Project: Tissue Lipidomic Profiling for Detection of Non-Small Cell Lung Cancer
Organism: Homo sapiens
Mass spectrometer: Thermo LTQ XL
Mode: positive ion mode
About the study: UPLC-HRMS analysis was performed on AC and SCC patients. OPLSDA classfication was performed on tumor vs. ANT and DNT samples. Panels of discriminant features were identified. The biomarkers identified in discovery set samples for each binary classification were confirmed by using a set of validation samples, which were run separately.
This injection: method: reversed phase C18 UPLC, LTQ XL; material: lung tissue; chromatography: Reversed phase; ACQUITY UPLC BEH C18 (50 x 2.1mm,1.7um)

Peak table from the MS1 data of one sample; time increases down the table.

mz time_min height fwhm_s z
785.624 7.66 1.9e5 38 -
785.617 7.66 1.8e5 15 -
828.557 7.66 1.2e5 9 1
784.689 7.66 8.5e4 13 -
784.475 7.66 8.1e4 15 -
784.464 7.66 8.0e4 9 -
784.447 7.66 6.1e4 11 -
199.097 7.66 6.0e4 22 -
807.569 7.66 4.9e4 15 -
784.823 7.66 3.5e4 15 -
1487.147 7.66 2.5e4 11 -
756.556 7.66 2.3e4 22 -
784.637 7.70 2.0e5 15 1
784.529 7.70 1.6e5 22 1
690.507 7.70 9.7e4 30 1
1480.037 7.70 8.4e4 7 1
1473.068 7.70 7.6e4 7 1
1489.169 7.70 6.2e4 11 -
784.740 7.70 5.6e4 11 -
768.589 7.70 3.9e4 15 -
758.852 7.70 3.4e4 22 -
966.677 7.70 3.0e4 13 -
189.344 7.70 2.3e4 27 -
189.339 7.70 2.1e4 66 -
1463.149 7.73 1.0e5 13 1
273.487 7.73 8.1e4 27 -
736.514 7.73 6.4e4 15 -
1472.065 7.73 5.2e4 13 -
199.087 7.73 3.8e4 32 -
740.498 7.73 3.3e4 15 -
759.658 7.77 5.2e4 11 -
842.623 7.77 4.9e4 15 1
904.559 7.81 6.0e4 11 -
798.589 7.81 5.6e4 18 -
628.538 7.81 3.6e4 15 -
808.620 7.81 3.5e4 31 -
1471.123 7.81 2.6e4 9 -
226.151 7.81 1.9e4 11 -
1229.783 7.81 1.9e4 20 -
887.561 7.85 9.6e4 18 1
524.502 7.85 6.3e4 13 -
100.735 7.85 5.9e4 9 -
705.550 7.85 1.9e4 13 -
627.533 7.88 5.1e4 15 -
766.498 7.88 3.5e4 19 -
904.658 7.88 3.0e4 15 -
808.543 7.88 2.6e4 15 -
909.543 7.88 2.4e4 9 -
930.605 7.92 1.4e5 15 1
808.561 7.92 3.8e4 22 -
766.640 7.96 6.8e4 13 -
740.542 7.99 2.0e5 12 -
1478.114 7.99 2.0e5 9 1
720.581 7.99 1.0e5 7 1
721.531 7.99 4.4e4 9 -
720.505 7.99 4.4e4 12 -
1499.127 7.99 3.8e4 8 -
618.658 7.99 3.1e4 15 -
199.100 7.99 2.6e4 27 -
1486.120 8.03 2.3e5 10 1
784.455 8.03 7.1e4 15 -
784.689 8.03 6.4e4 18 1
1468.073 8.03 5.7e4 8 1
784.725 8.03 5.1e4 12 1
766.508 8.03 4.9e4 19 -
1497.051 8.03 4.1e4 8 1
784.791 8.03 4.0e4 13 -
1452.098 8.03 3.6e4 9 1
191.646 8.03 3.4e4 14 -
784.366 8.03 2.7e4 10 3
784.351 8.03 2.4e4 27 -
766.665 8.03 2.3e4 10 -
784.654 8.03 1.2e5 16 -
1440.097 8.03 8.8e4 10 1
784.671 8.03 7.2e4 20 1
844.619 8.03 5.6e4 9 1
429.616 8.03 3.8e4 11 -
174.243 8.03 1.9e4 5 -
784.497 8.05 8.5e4 23 -
784.699 8.05 7.9e4 14 -
784.477 8.05 6.0e4 23 1
1498.125 8.05 3.7e4 8 -
180.141 8.05 3.0e4 15 -
1229.772 8.05 2.6e4 9 -
785.478 8.05 2.5e4 15 -
724.529 8.05 2.1e4 11 -
787.145 8.05 1.9e4 9 -
792.552 8.06 2.3e5 19 1
784.634 8.06 1.7e5 16 1
720.583 8.06 1.3e5 7 1
784.530 8.06 1.3e5 19 1
840.564 8.06 1.1e5 14 -
720.520 8.06 9.8e4 8 1
784.664 8.06 9.3e4 15 1
758.548 8.06 8.1e4 7 -
766.625 8.06 6.1e4 13 -
618.645 8.06 3.4e4 11 -
1464.054 8.06 3.0e4 6 -
766.603 8.08 1.3e5 16 1
758.602 8.08 1.0e5 8 -
788.594 8.08 9.7e4 14 -
1436.064 8.08 4.8e4 8 1
784.397 8.08 4.6e4 12 -
786.552 8.08 3.7e4 9 -
785.716 8.08 2.9e4 18 -
813.573 8.08 2.3e4 6 -
784.268 8.08 1.9e4 12 -
784.307 8.08 1.9e4 6 -
784.624 8.09 2.2e5 15 1
1474.084 8.09 5.2e4 10 1
1482.091 8.09 4.3e4 16 1
785.491 8.09 3.1e4 9 -
197.239 8.09 1.9e4 6 -
907.608 8.10 3.5e4 14 -
794.557 8.10 3.3e4 20 -
1496.095 8.10 3.1e4 17 -
841.565 8.10 2.4e4 13 -
578.521 8.10 1.8e4 10 -
1465.045 8.12 5.5e4 10 1
279.093 8.12 2.8e4 37 -
197.078 8.12 2.0e4 7 -
197.160 8.13 9.3e4 10 -
810.566 8.13 9.3e4 14 -
1466.112 8.13 7.6e4 9 1
810.549 8.13 5.5e4 10 1
1494.089 8.13 3.3e4 22 -
627.481 8.13 3.0e4 9 -
786.632 8.13 2.4e4 6 -
784.717 8.15 4.3e4 16 -
202.653 8.15 3.1e4 15 -
1433.041 8.15 2.8e4 6 -
785.467 8.15 2.6e4 9 -
122.081 8.15 2.0e4 8 -
315.637 8.15 1.8e4 11 -
682.540 8.16 1.2e5 10 1
1463.084 8.16 7.1e4 10 -
1495.095 8.16 6.1e4 12 -
199.091 8.16 5.9e4 45 -
1492.067 8.16 4.9e4 10 -
812.581 8.16 3.9e4 14 -
575.480 8.16 3.1e4 17 -
577.518 8.16 2.7e4 16 -
1229.751 8.16 2.4e4 7 -
864.565 8.18 5.3e4 11 -
1458.052 8.18 4.9e4 12 1
1492.128 8.18 4.2e4 16 -
575.472 8.18 3.7e4 15 -
1490.051 8.18 2.8e4 15 -
577.491 8.18 2.6e4 12 -
152.100 8.18 2.2e4 15 -
749.615 8.18 2.1e4 10 -
1482.049 8.18 1.8e4 11 -
784.468 8.19 3.2e4 4 -
524.502 8.19 3.1e4 18 -
613.184 8.19 2.4e4 9 -
554.512 8.19 2.3e4 11 -
186.645 8.19 2.2e4 14 -
800.578 8.19 2.1e4 10 -
810.634 8.21 1.6e5 10 1
810.560 8.21 1.1e5 10 1
796.618 8.21 6.5e4 6 -
1462.084 8.21 6.2e4 12 -
810.652 8.21 5.8e4 9 1
796.547 8.21 5.3e4 5 -
778.537 8.21 3.3e4 12 -
792.626 8.21 2.8e4 9 -
880.543 8.21 2.1e4 12 -
197.243 8.21 2.0e4 11 -
756.553 8.21 1.9e4 16 -
197.162 8.22 8.9e4 10 -
1484.065 8.22 7.2e4 9 1
746.611 8.22 4.6e4 15 -
1491.060 8.22 4.5e4 15 -
1464.087 8.22 4.2e4 11 -
810.527 8.22 3.9e4 12 -
832.581 8.22 2.6e4 16 -
627.514 8.22 2.3e4 8 -
746.634 8.22 2.2e4 16 -
758.612 8.22 2.1e4 9 -
226.128 8.22 2.1e4 30 -
826.557 8.23 5.7e4 12 1
773.608 8.23 3.5e4 8 -
810.513 8.23 3.0e4 12 -
746.517 8.23 2.6e4 14 -
1493.066 8.23 2.5e4 8 -
603.503 8.23 2.4e4 7 -
618.664 8.23 2.3e4 9 -
606.509 8.23 2.0e4 5 -
746.488 8.23 1.9e4 8 -
746.593 8.25 1.2e5 15 1
1488.095 8.25 7.2e4 10 1
601.491 8.25 5.8e4 14 1
603.534 8.25 5.5e4 14 -
905.618 8.25 5.5e4 12 -
812.628 8.25 4.2e4 9 -
880.560 8.25 3.8e4 10 -
171.149 8.25 2.1e4 55 -
392.287 8.25 1.9e4 33 -
241.668 8.25 1.9e4 9 -
863.562 8.26 5.8e4 19 -
